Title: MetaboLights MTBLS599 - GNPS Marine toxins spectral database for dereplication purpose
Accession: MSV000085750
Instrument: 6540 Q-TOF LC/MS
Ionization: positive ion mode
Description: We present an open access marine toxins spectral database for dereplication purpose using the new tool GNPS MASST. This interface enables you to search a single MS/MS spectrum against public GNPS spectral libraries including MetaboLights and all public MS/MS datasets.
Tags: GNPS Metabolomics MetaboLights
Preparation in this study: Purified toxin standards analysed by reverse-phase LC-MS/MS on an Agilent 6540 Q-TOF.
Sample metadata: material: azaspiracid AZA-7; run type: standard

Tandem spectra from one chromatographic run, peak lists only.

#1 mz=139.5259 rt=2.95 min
+++ 20-100%: 62.9285, 64.9267, 67.0537, 77.0383, 91.0535, 102.0901. ++ 5-20%: 65.0379, 71.0492, 79.0533, 81.0690, 89.0587, 95.0848, 107.0854, 123.1165.

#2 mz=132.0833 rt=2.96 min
+++ 20-100%: 62.9286, 64.9268, 77.0383, 81.0693, 91.0540. ++ 5-20%: 65.0377, 67.0531, 79.0536, 84.0805, 89.0595, 90.9755, 102.0905, 123.0794, 123.1155.

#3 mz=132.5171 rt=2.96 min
+++ 20-100%: 62.9284, 64.9265, 77.0383, 81.0690. ++ 5-20%: 65.0375, 67.0534, 79.0536, 84.0807, 89.0590, 91.0538, 95.0842, 105.0691, 123.0795, 123.1153.

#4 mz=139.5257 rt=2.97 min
+++ 20-100%: 62.9285, 64.9264, 67.0538, 77.0381, 91.0538. ++ 5-20%: 79.0539, 81.0688, 84.0809, 87.0432, 89.0597, 102.0901, 105.0681, 123.0796, 123.1154.

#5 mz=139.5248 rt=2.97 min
+++ 20-100%: 62.9287, 64.9269, 77.0378, 81.0689, 91.0538. ++ 5-20%: 67.0536, 71.0492, 79.0532, 84.0800, 89.0595, 102.0910, 107.0852, 123.0796, 123.1157.

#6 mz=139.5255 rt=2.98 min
+++ 20-100%: 62.9286, 64.9265, 77.0383, 91.0532, 102.0907. ++ 5-20%: 65.0379, 67.0533, 79.0538, 81.0697, 84.0796, 89.0588, 93.0688, 95.0847, 107.0844.

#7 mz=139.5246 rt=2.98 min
+++ 20-100%: 62.9284, 64.9269, 77.0377, 81.0692, 91.0539. ++ 5-20%: 65.0379, 67.0534, 71.0491, 79.0533, 84.0812, 89.0588, 95.0852, 102.0904, 105.0690.

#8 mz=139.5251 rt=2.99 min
+++ 20-100%: 62.9284, 64.9265, 67.0539, 77.0379, 79.0535, 81.0695, 84.0806. ++ 5-20%: 65.0379, 69.0687, 91.0537, 95.0845, 102.0909, 123.0799, 123.1156.

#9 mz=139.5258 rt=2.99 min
+++ 20-100%: 62.9285, 64.9265, 67.0534, 77.0377, 79.0534, 81.0695, 91.0535, 102.0905. ++ 5-20%: 71.0489, 84.0795, 89.0593, 90.9759, 123.0798, 123.1151.

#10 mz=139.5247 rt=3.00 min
+++ 20-100%: 62.9284, 64.9264, 67.0532, 77.0381, 79.0534, 81.0696, 91.0538, 102.0905. ++ 5-20%: 71.0482, 84.0793, 87.0434, 95.0846, 105.0690, 123.1152.

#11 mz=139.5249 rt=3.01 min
+++ 20-100%: 62.9284, 64.9264, 77.0380, 79.0539, 81.0694, 102.0909. ++ 5-20%: 65.0382, 67.0532, 70.0652, 71.0496, 84.0797, 91.0539, 95.0854, 123.1163.

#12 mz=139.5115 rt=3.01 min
+++ 20-100%: 62.9224, 64.9207, 67.0472, 77.0308, 79.0462, 81.0612, 91.0452. ++ 5-20%: 65.0316, 84.0723, 90.9667, 95.0753, 102.0805, 123.1032, 133.0520.

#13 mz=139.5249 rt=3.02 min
+++ 20-100%: 62.9285, 64.9267, 67.0537, 77.0378, 79.0535, 81.0693, 91.0537. ++ 5-20%: 65.0382, 70.0639, 89.0590, 95.0846, 102.0899, 105.0694, 123.1163.

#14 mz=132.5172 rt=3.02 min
+++ 20-100%: 62.9285, 64.9265, 67.0532, 77.0382, 79.0529, 81.0694, 91.0536. ++ 5-20%: 65.0376, 73.0284, 84.0803, 90.9763, 97.0648, 102.0906, 123.1154.

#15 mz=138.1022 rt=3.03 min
+++ 20-100%: 62.9286, 64.9265, 67.0533, 77.0380, 91.0534. ++ 5-20%: 79.0537, 81.0687, 84.0799, 89.0597, 90.9764, 93.0691, 102.0911, 105.0689, 123.1158.

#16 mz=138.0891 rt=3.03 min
+++ 20-100%: 62.9228, 64.9208, 67.0479, 77.0310, 79.0467, 81.0619. ++ 5-20%: 65.0321, 84.0730, 89.0512, 91.0456, 95.0756, 102.0813, 105.0591, 123.1050.

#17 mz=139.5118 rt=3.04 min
+++ 20-100%: 62.9224, 64.9201, 77.0305, 79.0455, 81.0615, 91.0450, 102.0807. ++ 5-20%: 65.0311, 67.0473, 69.0627, 71.0417, 87.0343, 105.0582, 123.1036.

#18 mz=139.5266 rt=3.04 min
+++ 20-100%: 62.9284, 64.9267, 77.0384, 81.0698, 91.0540. ++ 5-20%: 67.0533, 79.0538, 84.0796, 93.0687, 102.0905, 105.0685, 107.0835, 119.0834, 123.1151.

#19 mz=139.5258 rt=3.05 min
+++ 20-100%: 62.9285, 64.9265, 77.0381, 81.0688, 91.0541. ++ 5-20%: 65.0381, 67.0532, 69.0694, 79.0531, 95.0853, 102.0902, 105.0688, 123.0800, 123.1160.

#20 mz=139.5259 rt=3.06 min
+++ 20-100%: 62.9286, 64.9267, 67.0533, 77.0381, 79.0538, 81.0690, 91.0535. ++ 5-20%: 65.0389, 69.0698, 84.0802, 89.0592, 95.0844, 105.0688, 123.1153.

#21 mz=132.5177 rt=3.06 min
+++ 20-100%: 62.9284, 64.9268, 77.0374, 79.0537, 81.0691, 91.0528. ++ 5-20%: 65.0379, 67.0536, 73.0282, 84.0803, 89.0589, 102.0908, 105.0693, 123.1163.

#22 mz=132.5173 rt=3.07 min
+++ 20-100%: 62.9285, 64.9264, 77.0380, 91.0540. ++ 5-20%: 67.0535, 79.0543, 81.0690, 84.0809, 89.0592, 90.9755, 95.0848, 102.0901, 105.0694, 119.0835.

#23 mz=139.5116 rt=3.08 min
+++ 20-100%: 62.9221, 64.9206, 67.0469, 77.0304, 79.0454, 81.0610, 89.0504, 91.0445, 102.0809, 105.0585. ++ 5-20%: 84.0723, 93.0594, 119.0725, 133.0501.

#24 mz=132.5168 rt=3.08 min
+++ 20-100%: 62.9286, 64.9265, 67.0533, 77.0380, 79.0536, 81.0690, 91.0538. ++ 5-20%: 65.0382, 84.0798, 89.0591, 93.0689, 102.0904, 105.0695, 123.1161.

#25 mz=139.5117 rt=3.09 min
+++ 20-100%: 62.9225, 64.9203, 67.0473, 77.0311, 79.0453, 91.0450. ++ 5-20%: 65.0319, 69.0627, 81.0620, 84.0718, 93.0602, 102.0812, 105.0592, 123.1049.

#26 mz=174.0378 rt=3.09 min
+++ 20-100%: 62.9227, 64.9207, 67.0475, 77.0312, 91.0454, 102.0814. ++ 5-20%: 65.0329, 69.0626, 79.0471, 81.0623, 89.0517, 93.0602, 105.0593, 123.1052.

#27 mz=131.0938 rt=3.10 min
+++ 20-100%: 62.9286, 64.9268, 67.0539, 77.0381, 79.0538, 81.0701, 91.0538. ++ 5-20%: 69.0694, 84.0802, 89.0597, 90.9755, 93.0692, 102.0912, 123.1155.

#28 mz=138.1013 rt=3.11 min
+++ 20-100%: 62.9284, 64.9268, 77.0377, 81.0689, 91.0535. ++ 5-20%: 65.0383, 67.0535, 73.0273, 79.0541, 84.0801, 87.0430, 89.0592, 90.9768, 105.0701.

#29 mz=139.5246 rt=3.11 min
+++ 20-100%: 62.9286, 64.9267, 67.0539, 77.0380, 81.0696. ++ 5-20%: 65.0382, 70.0651, 71.0482, 79.0532, 84.0796, 90.9749, 91.0536, 102.0905, 105.0696.

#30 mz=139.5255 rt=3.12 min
+++ 20-100%: 62.9287, 64.9264, 67.0533, 77.0384, 79.0538, 81.0690, 91.0531. ++ 5-20%: 65.0379, 84.0792, 89.0578, 90.9752, 102.0902, 105.0681, 123.1156.

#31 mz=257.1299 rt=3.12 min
+++ 20-100%: 62.9285, 64.9267, 67.0538, 77.0379, 79.0538, 81.0696, 91.0532, 102.0904. ++ 5-20%: 65.0378, 69.0700, 84.0806, 87.0440, 89.0590, 93.0692.

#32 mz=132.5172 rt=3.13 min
+++ 20-100%: 62.9285, 64.9267, 67.0537, 77.0380, 81.0694. ++ 5-20%: 73.0279, 79.0537, 84.0809, 89.0589, 91.0536, 95.0847, 102.0906, 105.0690, 123.1158.

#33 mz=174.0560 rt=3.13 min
+++ 20-100%: 62.9288, 64.9266, 67.0537, 77.0379, 79.0534, 91.0534, 102.0905. ++ 5-20%: 65.0379, 71.0494, 81.0689, 84.0799, 90.9762, 95.0849, 123.1157.

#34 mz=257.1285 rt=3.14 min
+++ 20-100%: 62.9286, 64.9265, 67.0537, 77.0380, 79.0536. ++ 5-20%: 65.0384, 69.0693, 81.0697, 89.0594, 91.0537, 93.0691, 102.0903, 105.0689, 123.1159.

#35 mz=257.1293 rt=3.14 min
+++ 20-100%: 62.9286, 64.9269, 67.0536, 77.0378, 81.0692, 91.0540, 102.0904. ++ 5-20%: 79.0531, 84.0798, 87.0433, 89.0592, 105.0680, 123.0791, 202.1068.

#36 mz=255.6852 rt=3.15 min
+++ 20-100%: 62.9284, 64.9268, 67.0541, 77.0380, 79.0539, 91.0540. ++ 5-20%: 69.0687, 71.0489, 81.0685, 84.0805, 89.0587, 102.0916, 123.1170, 202.1061.

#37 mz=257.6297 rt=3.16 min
+++ 20-100%: 62.9285, 64.9268, 65.0379, 67.0534, 77.0381, 79.0539, 81.0693, 91.0534. ++ 5-20%: 84.0802, 87.0431, 93.0688, 102.0909, 105.0693, 202.1073.

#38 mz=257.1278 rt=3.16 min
+++ 20-100%: 62.9286, 64.9264, 67.0529, 77.0377, 79.0532, 81.0691, 84.0802, 91.0533, 123.1161. ++ 5-20%: 89.0587, 90.9751, 93.0691, 105.0685, 202.1064.

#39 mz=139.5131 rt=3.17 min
+++ 20-100%: 62.9233, 64.9212, 67.0479, 77.0315, 79.0472, 81.0623, 89.0523, 91.0460. ++ 5-20%: 65.0329, 71.0427, 84.0737, 93.0610, 102.0820, 123.1064.

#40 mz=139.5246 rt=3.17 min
+++ 20-100%: 62.9287, 64.9266, 67.0536, 77.0377, 79.0533, 81.0692, 89.0583, 91.0533. ++ 5-20%: 65.0384, 69.0694, 84.0805, 95.0850, 102.0900, 123.1154.

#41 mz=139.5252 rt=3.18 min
+++ 20-100%: 62.9285, 64.9269, 77.0382, 79.0534, 81.0698, 91.0534, 102.0906. ++ 5-20%: 65.0378, 67.0538, 69.0687, 89.0585, 90.9759, 93.0682, 123.1157.

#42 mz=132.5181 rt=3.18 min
+++ 20-100%: 62.9286, 64.9269, 77.0381, 81.0693, 91.0532. ++ 5-20%: 67.0537, 79.0542, 84.0807, 89.0585, 93.0687, 102.0906, 105.0691, 123.0798, 123.1165.

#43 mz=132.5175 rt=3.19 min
+++ 20-100%: 62.9287, 64.9269, 77.0383, 91.0535. ++ 5-20%: 65.0382, 67.0545, 79.0538, 81.0691, 84.0808, 90.9762, 95.0844, 102.0893, 105.0691, 123.1158.

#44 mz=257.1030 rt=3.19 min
+++ 20-100%: 62.9223, 64.9202, 67.0470, 77.0304, 81.0608, 91.0441. ++ 5-20%: 65.0323, 79.0463, 84.0722, 87.0347, 89.0501, 102.0802, 105.0596, 123.1039.

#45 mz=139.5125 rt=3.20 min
+++ 20-100%: 62.9229, 64.9211, 67.0478, 77.0312, 91.0456. ++ 5-20%: 65.0319, 69.0626, 71.0421, 79.0464, 81.0623, 89.0514, 90.9670, 102.0820, 123.1046.

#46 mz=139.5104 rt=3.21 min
+++ 20-100%: 62.9226, 64.9203, 77.0306, 81.0620, 102.0813. ++ 5-20%: 67.0473, 79.0463, 84.0720, 89.0501, 91.0451, 95.0758, 105.0590, 123.0693, 123.1037.

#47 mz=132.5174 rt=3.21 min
+++ 20-100%: 62.9284, 64.9266, 67.0536, 77.0378, 81.0697, 91.0535. ++ 5-20%: 65.0379, 79.0534, 84.0803, 89.0593, 95.0843, 102.0903, 105.0694, 123.1162.

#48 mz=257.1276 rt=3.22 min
+++ 20-100%: 62.9285, 64.9266, 77.0379, 79.0531, 91.0536. ++ 5-20%: 67.0534, 81.0689, 84.0802, 89.0588, 95.0844, 102.0903, 105.0686, 123.1153, 202.1059.

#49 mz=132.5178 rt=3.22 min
+++ 20-100%: 62.9287, 64.9264, 67.0537, 77.0382, 81.0688, 89.0596. ++ 5-20%: 71.0484, 79.0539, 84.0805, 91.0534, 102.0903, 105.0688, 123.0800, 123.1156.

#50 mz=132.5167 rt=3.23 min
+++ 20-100%: 62.9286, 64.9265, 77.0379, 79.0539, 81.0695, 91.0536, 123.1154. ++ 5-20%: 65.0380, 67.0536, 69.0696, 89.0594, 90.9762, 95.0841, 102.0907.

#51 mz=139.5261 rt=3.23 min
+++ 20-100%: 62.9283, 64.9266, 67.0541, 77.0380, 81.0690, 91.0538. ++ 5-20%: 79.0535, 84.0803, 87.0441, 89.0590, 90.9765, 93.0691, 102.0906, 123.1163.

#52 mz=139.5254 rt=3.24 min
+++ 20-100%: 62.9285, 64.9265, 67.0542, 77.0382, 79.0535, 81.0691, 91.0540. ++ 5-20%: 71.0487, 73.0284, 84.0804, 89.0590, 102.0900, 105.0694, 123.1160.

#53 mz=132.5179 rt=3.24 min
+++ 20-100%: 62.9285, 64.9268, 77.0379, 81.0693. ++ 5-20%: 67.0534, 70.0649, 79.0534, 84.0803, 89.0596, 90.9764, 91.0536, 102.0909, 107.0846, 123.0796.

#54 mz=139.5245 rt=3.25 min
+++ 20-100%: 62.9284, 64.9267, 77.0375, 81.0694. ++ 5-20%: 67.0539, 70.0653, 71.0484, 79.0532, 84.0799, 87.0428, 89.0596, 91.0541, 102.0906, 123.1154.

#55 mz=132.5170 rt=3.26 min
+++ 20-100%: 62.9286, 64.9266, 67.0538, 77.0380, 79.0538, 81.0693. ++ 5-20%: 69.0696, 73.0275, 87.0428, 89.0596, 91.0529, 102.0906, 105.0684, 123.1154.

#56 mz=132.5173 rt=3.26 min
+++ 20-100%: 62.9283, 64.9266, 77.0378, 79.0534, 81.0695, 91.0534, 102.0907. ++ 5-20%: 67.0532, 71.0485, 84.0802, 89.0583, 90.9763, 105.0689, 123.1160.

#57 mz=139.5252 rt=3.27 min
+++ 20-100%: 62.9285, 64.9268, 67.0535, 77.0381, 89.0593, 91.0534. ++ 5-20%: 70.0654, 73.0280, 79.0534, 81.0692, 84.0805, 102.0900, 105.0690, 123.1157.

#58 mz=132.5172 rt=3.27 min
+++ 20-100%: 62.9286, 64.9267, 77.0383, 81.0686, 89.0594, 91.0539. ++ 5-20%: 67.0538, 69.0689, 71.0481, 79.0541, 84.0799, 87.0429, 102.0902, 123.1154.

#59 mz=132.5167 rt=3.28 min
+++ 20-100%: 62.9285, 64.9267, 67.0536, 77.0383, 81.0695, 91.0538. ++ 5-20%: 69.0688, 71.0486, 73.0280, 79.0535, 89.0588, 90.9754, 105.0691, 123.0794.

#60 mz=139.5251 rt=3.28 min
+++ 20-100%: 62.9285, 64.9268, 77.0375, 81.0695, 89.0598, 91.0537. ++ 5-20%: 67.0543, 73.0281, 79.0534, 93.0688, 95.0840, 102.0903, 105.0696, 123.1156.

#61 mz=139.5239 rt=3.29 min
+++ 20-100%: 62.9283, 64.9265, 67.0536, 77.0378, 79.0536, 81.0693, 89.0589, 91.0534. ++ 5-20%: 65.0381, 71.0486, 84.0800, 87.0435, 105.0692, 123.1155.

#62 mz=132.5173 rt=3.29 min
+++ 20-100%: 62.9285, 64.9266, 67.0535, 77.0383, 81.0695, 91.0532. ++ 5-20%: 65.0382, 71.0489, 79.0540, 84.0802, 89.0594, 95.0843, 102.0906, 105.0692.

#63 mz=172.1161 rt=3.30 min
+++ 20-100%: 62.9225, 64.9205, 67.0474, 77.0302, 81.0612, 89.0508, 91.0452. ++ 5-20%: 65.0317, 69.0625, 79.0460, 93.0603, 102.0806, 105.0582, 123.1040.

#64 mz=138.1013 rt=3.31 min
+++ 20-100%: 62.9284, 64.9268, 77.0380, 79.0537, 81.0688, 91.0533. ++ 5-20%: 67.0537, 71.0485, 84.0802, 89.0593, 93.0698, 102.0906, 105.0684, 123.1144.

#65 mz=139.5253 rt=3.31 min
+++ 20-100%: 62.9285, 64.9267, 77.0383, 91.0535. ++ 5-20%: 67.0533, 79.0535, 81.0691, 84.0807, 89.0583, 90.9758, 93.0694, 102.0906, 105.0690, 123.1154.

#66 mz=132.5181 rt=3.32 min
+++ 20-100%: 62.9286, 64.9268, 67.0534, 77.0381, 79.0532, 81.0700, 91.0536. ++ 5-20%: 65.0381, 71.0482, 87.0434, 89.0586, 102.0907, 123.0796, 123.1155.

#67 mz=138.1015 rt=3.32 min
+++ 20-100%: 62.9287, 64.9267, 67.0537, 77.0384, 79.0537, 89.0591, 91.0534, 102.0912. ++ 5-20%: 69.0697, 71.0484, 81.0689, 84.0799, 90.9756, 105.0692.

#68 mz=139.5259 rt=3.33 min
+++ 20-100%: 62.9286, 64.9263, 77.0380, 89.0594, 91.0535. ++ 5-20%: 65.0379, 67.0534, 79.0537, 81.0688, 87.0435, 102.0912, 105.0684, 119.0838, 123.0790.

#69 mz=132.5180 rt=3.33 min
+++ 20-100%: 62.9286, 64.9269, 77.0379, 79.0536, 91.0538. ++ 5-20%: 67.0535, 70.0653, 71.0491, 73.0275, 81.0693, 89.0589, 102.0903, 105.0694, 123.1163.

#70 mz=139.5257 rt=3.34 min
+++ 20-100%: 62.9285, 64.9267, 67.0535, 77.0381, 79.0533, 89.0591, 91.0536, 123.1148. ++ 5-20%: 65.0381, 71.0480, 81.0692, 84.0805, 87.0429, 102.0904.

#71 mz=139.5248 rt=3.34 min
+++ 20-100%: 62.9285, 64.9267, 67.0540, 77.0379, 89.0593, 91.0533. ++ 5-20%: 79.0540, 81.0694, 87.0430, 93.0686, 95.0842, 102.0910, 123.1159, 133.0852.

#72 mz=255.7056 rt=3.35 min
+++ 20-100%: 62.9287, 64.9266, 67.0535, 77.0382, 79.0540, 81.0692. ++ 5-20%: 69.0704, 71.0484, 87.0431, 89.0592, 90.9757, 91.0534, 102.0906, 123.1159.

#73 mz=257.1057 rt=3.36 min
+++ 20-100%: 62.9230, 64.9211, 67.0479, 77.0311, 81.0619, 89.0507, 105.0596. ++ 5-20%: 73.0219, 79.0465, 84.0722, 91.0459, 102.0812, 107.0750, 123.1049.

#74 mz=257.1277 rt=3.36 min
+++ 20-100%: 62.9283, 64.9264, 67.0531, 77.0380, 91.0536, 102.0904. ++ 5-20%: 65.0372, 69.0694, 73.0285, 79.0537, 81.0690, 84.0806, 87.0425, 89.0594.

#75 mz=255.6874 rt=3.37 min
+++ 20-100%: 62.9284, 64.9265, 67.0536, 77.0380, 81.0698, 89.0589. ++ 5-20%: 65.0380, 69.0685, 79.0536, 91.0542, 102.0904, 123.0791, 123.1145, 202.1070.

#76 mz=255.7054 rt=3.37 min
+++ 20-100%: 62.9284, 64.9264, 77.0380, 81.0696, 89.0594, 91.0529. ++ 5-20%: 65.0372, 67.0536, 70.0654, 79.0539, 87.0434, 102.0910, 123.1163, 202.1079.

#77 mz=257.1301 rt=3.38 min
+++ 20-100%: 62.9285, 64.9270, 67.0536, 77.0380, 79.0541, 81.0694. ++ 5-20%: 65.0376, 71.0481, 84.0810, 87.0444, 89.0600, 91.0533, 102.0909, 202.1069.

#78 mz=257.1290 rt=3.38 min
+++ 20-100%: 62.9286, 64.9263, 67.0534, 77.0378, 79.0538, 81.0696. ++ 5-20%: 71.0479, 73.0281, 89.0590, 91.0538, 95.0842, 102.0901, 105.0691, 123.1157.

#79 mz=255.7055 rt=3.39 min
+++ 20-100%: 62.9284, 64.9264, 67.0539, 77.0384, 79.0536, 89.0588, 91.0539, 95.0853. ++ 5-20%: 81.0700, 87.0435, 93.0694, 105.0697, 107.0842, 123.1167.

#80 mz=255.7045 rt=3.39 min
+++ 20-100%: 62.9285, 64.9267, 77.0379, 79.0535, 91.0531. ++ 5-20%: 67.0542, 81.0690, 84.0806, 87.0438, 89.0594, 93.0696, 107.0844, 123.0789, 123.1167.

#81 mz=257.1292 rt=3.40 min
+++ 20-100%: 62.9286, 64.9265, 67.0539, 77.0383, 81.0688, 89.0589. ++ 5-20%: 69.0698, 71.0493, 79.0538, 91.0537, 93.0689, 95.0841, 102.0907, 119.0854.

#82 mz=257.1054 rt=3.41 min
+++ 20-100%: 62.9228, 64.9207, 77.0311, 89.0508, 91.0454. ++ 5-20%: 67.0475, 69.0633, 71.0420, 73.0216, 79.0467, 81.0617, 84.0729, 90.9676, 123.1032.

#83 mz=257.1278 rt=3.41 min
+++ 20-100%: 62.9286, 64.9270, 67.0538, 77.0381, 79.0537, 81.0690. ++ 5-20%: 69.0696, 71.0487, 84.0798, 87.0433, 89.0590, 91.0536, 102.0902, 115.0530.

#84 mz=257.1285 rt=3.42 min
+++ 20-100%: 62.9286, 64.9263, 67.0537, 77.0377, 91.0542. ++ 5-20%: 65.0382, 71.0494, 79.0537, 81.0695, 87.0437, 89.0601, 95.0848, 102.0909, 123.1158.

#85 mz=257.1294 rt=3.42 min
+++ 20-100%: 62.9287, 64.9267, 67.0534, 77.0382, 79.0536, 81.0690, 89.0591, 91.0537. ++ 5-20%: 69.0690, 73.0283, 87.0433, 90.9762, 102.0903, 123.1159.

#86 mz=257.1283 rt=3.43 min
+++ 20-100%: 62.9285, 64.9266, 67.0536, 77.0379, 81.0695, 89.0588. ++ 5-20%: 70.0646, 79.0538, 87.0428, 91.0538, 102.0909, 105.0694, 123.1161, 124.1112.

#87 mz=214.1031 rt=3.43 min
+++ 20-100%: 62.9286, 64.9266, 67.0537, 77.0377, 81.0696, 89.0596, 91.0531, 123.1165. ++ 5-20%: 79.0534, 84.0805, 87.0431, 95.0842, 102.0905, 124.1119.

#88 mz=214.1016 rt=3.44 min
+++ 20-100%: 62.9284, 64.9266, 67.0536, 77.0382, 79.0533, 81.0693. ++ 5-20%: 73.0279, 87.0433, 89.0594, 91.0539, 93.0695, 102.0906, 123.1148, 124.1116.

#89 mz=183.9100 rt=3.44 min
+++ 20-100%: 62.9284, 64.9268, 67.0536, 77.0382, 91.0536. ++ 5-20%: 79.0534, 81.0691, 84.0812, 87.0434, 89.0583, 93.0693, 102.0905, 105.0689, 124.1125.

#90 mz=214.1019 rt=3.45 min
+++ 20-100%: 62.9284, 64.9268, 67.0540, 77.0383, 79.0529, 81.0692, 89.0594, 91.0539. ++ 5-20%: 71.0490, 84.0800, 95.0846, 102.0899, 123.1163, 124.1108.

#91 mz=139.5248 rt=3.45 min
+++ 20-100%: 62.9285, 64.9262, 67.0538, 77.0381, 81.0693, 89.0593. ++ 5-20%: 65.0385, 69.0691, 71.0480, 79.0534, 91.0537, 95.0841, 102.0907, 123.1158.
